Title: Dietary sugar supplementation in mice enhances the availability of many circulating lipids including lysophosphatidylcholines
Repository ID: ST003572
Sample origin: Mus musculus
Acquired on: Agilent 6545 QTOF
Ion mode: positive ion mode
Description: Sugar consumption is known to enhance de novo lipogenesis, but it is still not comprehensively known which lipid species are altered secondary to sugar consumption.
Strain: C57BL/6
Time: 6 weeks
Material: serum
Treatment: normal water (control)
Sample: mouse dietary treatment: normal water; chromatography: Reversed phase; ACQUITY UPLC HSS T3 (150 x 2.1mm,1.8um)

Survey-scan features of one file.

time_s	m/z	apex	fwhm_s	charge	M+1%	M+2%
1030	199.0	2.8e2	3	-	-	-
1031	820.6	6.6e2	3	1	66	-
1032	657.5	1.3e3	7	1	34	-
1032	744.6	7.1e2	4	-	-	-
1032	746.5	1.2e3	7	1	51	-
1032	337.3	5.2e2	4	-	-	-
1032	916.5	4.7e2	10	-	-	-
1033	936.6	3.5e2	4	-	-	-
1033	756.6	9.5e2	11	1	53	-
1033	761.6	6.7e2	4	-	-	-
1033	781.6	3.1e2	4	-	-	-
1034	725.5	1.4e3	6	-	-	-
1035	677.5	8.0e2	6	1	57	-
1035	547.4	5.5e2	7	-	-	-
1035	634.5	5.2e2	7	-	-	-
1035	745.6	4.6e2	13	-	-	-
1035	607.4	4.0e2	2	-	-	-
1035	683.5	2.5e2	4	-	-	-
1036	440.4	3.4e2	5	-	-	-
1036	264.9	5.1e2	7	-	-	-
1036	704.5	3.8e2	15	-	-	-
1036	501.4	3.4e2	7	-	-	-
1037	744.6	9.1e2	5	-	-	-
1037	694.5	9.0e2	5	1	70	-
1037	708.5	6.4e2	6	1	59	-
1037	346.3	5.6e2	6	-	-	-
1037	635.5	3.6e2	3	-	-	-
1038	750.5	1.2e3	10	1	64	-
1038	569.4	2.8e2	5	-	-	-
1039	582.5	1.1e3	6	1	40	-
1039	650.6	6.6e2	6	-	-	-
1039	766.6	3.5e2	9	-	-	-
1039	665.6	5.3e2	16	-	-	-
1040	664.6	3.5e2	3	-	-	-
1041	832.5	2.7e2	2	-	-	-
1042	716.4	4.3e2	6	-	-	-
1042	199.0	3.4e2	10	-	-	-
1042	770.6	3.1e2	7	-	-	-
1042	840.5	7.8e2	8	1	50	-
1042	958.5	5.9e2	8	-	-	-
1042	783.1	4.2e2	5	-	-	-
1042	936.6	3.5e2	10	-	-	-
1043	980.5	5.9e2	7	-	-	-
1043	851.6	1.0e3	9	-	-	-
1043	1002.5	2.9e2	4	-	-	-
1044	867.5	1.4e3	8	1	49	-
1044	763.6	9.7e2	10	-	-	-
1044	687.6	6.1e2	7	-	-	-
1044	700.5	5.1e2	2	-	-	-
1044	748.5	4.0e2	22	-	-	-
1044	673.5	8.1e2	6	1	50	-
1044	842.5	4.2e2	6	-	-	-
1044	586.4	3.8e2	3	-	-	-
1045	798.5	1.4e3	7	-	-	-
1045	722.5	4.7e2	10	-	-	-
1045	701.5	4.3e2	4	-	-	-
1045	798.6	3.4e2	7	-	-	-
1046	815.5	5.1e2	5	-	-	-
1046	807.6	1.0e3	8	-	-	-
1046	796.6	3.3e2	5	-	-	-
1046	1052.5	3.0e2	4	-	-	-
1046	890.5	9.9e2	10	1	63	-
1046	799.5	6.5e2	8	-	-	-
1046	752.6	4.2e2	8	-	-	-
1046	637.5	3.6e2	5	-	-	-
1047	808.1	1.0e3	6	-	-	-
1047	814.5	8.6e2	6	-	-	-
1047	892.5	8.5e2	15	-	-	-
1047	836.7	3.3e2	3	-	-	-
1047	968.6	5.9e2	12	-	-	-
1047	902.6	5.8e2	10	-	-	-
1048	1030.5	5.6e2	9	1	70	-
1048	551.6	5.2e2	2	-	-	-
1048	1642.2	4.6e2	5	-	-	-
1048	894.6	2.6e2	4	-	-	-
1048	530.4	1.1e3	6	1	40	-
1048	1238.4	5.9e2	5	-	-	-
1048	632.5	2.6e2	3	-	-	-
1049	1008.5	7.8e2	9	-	-	-
1049	788.6	6.7e2	5	-	-	-
1049	1237.4	4.5e2	5	-	-	-
1049	901.6	1.7e3	9	-	-	-
1049	550.6	1.3e3	10	1	47	-
1049	1237.9	7.5e2	5	1	43	-
1049	1620.2	5.8e2	5	1	98	-
1049	1643.2	5.8e2	4	1	72	-
1049	822.6	3.2e2	5	-	-	-
1050	1180.2	6.3e2	7	-	-	-
1050	822.1	5.8e2	6	-	-	-
1050	1179.7	5.1e2	6	-	-	-
1050	820.6	3.6e2	4	-	-	-
1050	184.1	3.2e2	9	-	-	-
1050	849.6	1.6e3	9	-	-	-
1050	814.6	7.7e2	8	-	-	-
1050	869.7	6.2e2	10	-	-	-
1051	1009.6	5.0e2	9	-	-	-
1051	794.6	3.9e2	15	1	64	-
1051	413.4	3.4e2	5	-	-	-
1052	868.7	9.0e2	8	-	-	-
1052	854.6	5.7e2	8	1	62	-
1052	1168.7	4.2e2	6	-	-	-
1052	1181.2	3.4e2	4	-	-	-
1052	775.4	6.9e2	6	-	-	-
1052	774.9	6.7e2	8	-	-	-
1052	726.5	6.0e2	8	-	-	-
1052	1180.7	5.9e2	6	-	-	-
1053	283.3	7.6e2	11	-	-	-
1053	1458.9	7.6e2	7	-	-	-
1053	716.4	3.6e2	26	-	-	-
1053	858.6	1.2e3	9	1	54	-
1053	1167.2	5.5e2	4	-	-	-
1053	672.4	2.9e2	4	-	-	-
1053	1166.7	2.8e2	5	-	-	-
1054	660.5	3.9e2	28	-	-	-
1054	1167.7	3.7e2	3	-	-	-
1054	220.9	3.4e2	6	-	-	-
1054	704.5	3.6e2	8	-	-	-
1055	761.9	7.6e2	6	1	53	-
1055	429.4	4.9e2	12	-	-	-
1055	492.4	8.9e2	5	-	-	-
1055	637.5	3.9e2	4	-	-	-
1056	594.5	4.5e2	6	-	-	-
1056	528.4	4.0e2	17	-	-	-
1056	632.5	2.9e2	3	-	-	-
1057	750.6	1.5e3	5	1	57	-
1057	1155.2	3.7e2	4	-	-	-
1057	772.5	2.8e2	3	-	-	-
1057	844.7	7.2e2	10	-	-	-
1058	820.6	9.5e2	3	1	72	-
1058	821.1	9.3e2	7	-	-	-
1058	750.6	1.7e3	4	1	49	18
1058	729.6	4.4e2	6	-	-	-
1058	718.5	2.6e2	5	-	-	-
1059	984.5	9.9e2	10	-	-	-
1059	908.6	3.6e2	8	-	-	-
1060	728.6	7.7e2	6	-	-	-
1060	797.6	7.5e2	7	-	-	-
1060	184.1	4.4e2	7	-	-	-
1060	909.5	3.7e2	10	-	-	-
1060	894.6	1.8e3	13	-	-	-
1061	866.5	1.5e3	13	1	59	-
1061	1201.9	1.2e3	5	1	41	-
1061	1594.2	1.0e3	5	1	113	-
1061	1572.2	9.0e2	5	1	97	-
1061	944.6	7.3e2	13	-	-	-
1061	1201.4	7.0e2	6	-	-	-
1061	820.6	6.6e2	4	-	-	-
1061	830.6	5.5e2	8	-	-	-
1061	919.1	3.3e2	4	-	-	-
1061	1006.5	8.2e2	11	1	55	-
1061	845.7	4.6e2	8	-	-	-
1061	907.6	4.1e2	5	-	-	-
1061	919.6	3.8e2	7	-	-	-
1061	1213.9	3.2e2	4	-	-	-
1062	985.6	4.9e2	11	-	-	-
1062	568.4	3.6e2	2	-	-	-
1062	869.5	3.2e2	5	-	-	-
1062	672.4	3.0e2	4	-	-	-
1062	870.6	3.0e2	4	-	-	-
1062	798.1	7.9e2	6	-	-	-
1062	1202.4	7.6e2	6	-	-	-
1062	798.6	4.4e2	8	-	-	-
1063	703.5	6.5e2	6	1	46	-
1063	818.6	7.9e2	10	1	71	-
1063	895.6	6.1e2	13	-	-	-
1063	820.6	5.1e2	2	-	-	-
1063	1028.5	4.2e2	15	1	79	-
1063	1012.5	3.1e2	7	-	-	-
1064	945.6	4.6e2	12	-	-	-
1064	840.6	3.0e2	7	-	-	-
1064	814.6	3.2e2	9	-	-	-
1066	538.5	7.1e2	6	-	-	-
1066	961.5	3.5e2	9	-	-	-
1067	560.5	1.4e3	6	1	39	-
1067	625.6	4.6e2	6	-	-	-
1067	520.5	3.8e2	4	-	-	-
1067	855.7	3.2e2	3	-	-	-
1067	484.4	3.7e2	26	-	-	-
1069	1271.5	3.4e2	4	-	-	-
1069	752.6	1.0e3	6	-	-	-
1069	784.6	2.6e2	4	-	-	-
1070	774.5	5.5e2	5	-	-	-
1070	792.6	3.5e2	22	-	-	-
1070	794.6	2.9e2	3	-	-	-
1070	848.6	4.8e2	7	-	-	-
1070	429.4	4.4e2	16	-	-	-
1071	753.6	4.7e2	6	-	-	-
1071	627.3	7.6e2	4	1	45	-
1071	220.9	6.2e2	62	-	-	-
1071	284.3	4.2e2	4	-	-	-
1071	644.3	3.9e2	5	-	-	-
1071	581.5	3.0e2	2	-	-	-
1072	335.2	4.1e2	5	-	-	-
1072	748.5	5.0e2	11	-	-	-
1072	440.4	3.1e2	13	-	-	-
1073	199.0	3.9e2	6	-	-	-
1073	643.3	1.2e3	7	-	-	-
1074	673.6	4.4e2	3	-	-	-
1074	936.6	3.1e2	8	-	-	-
1074	749.5	2.9e2	4	-	-	-
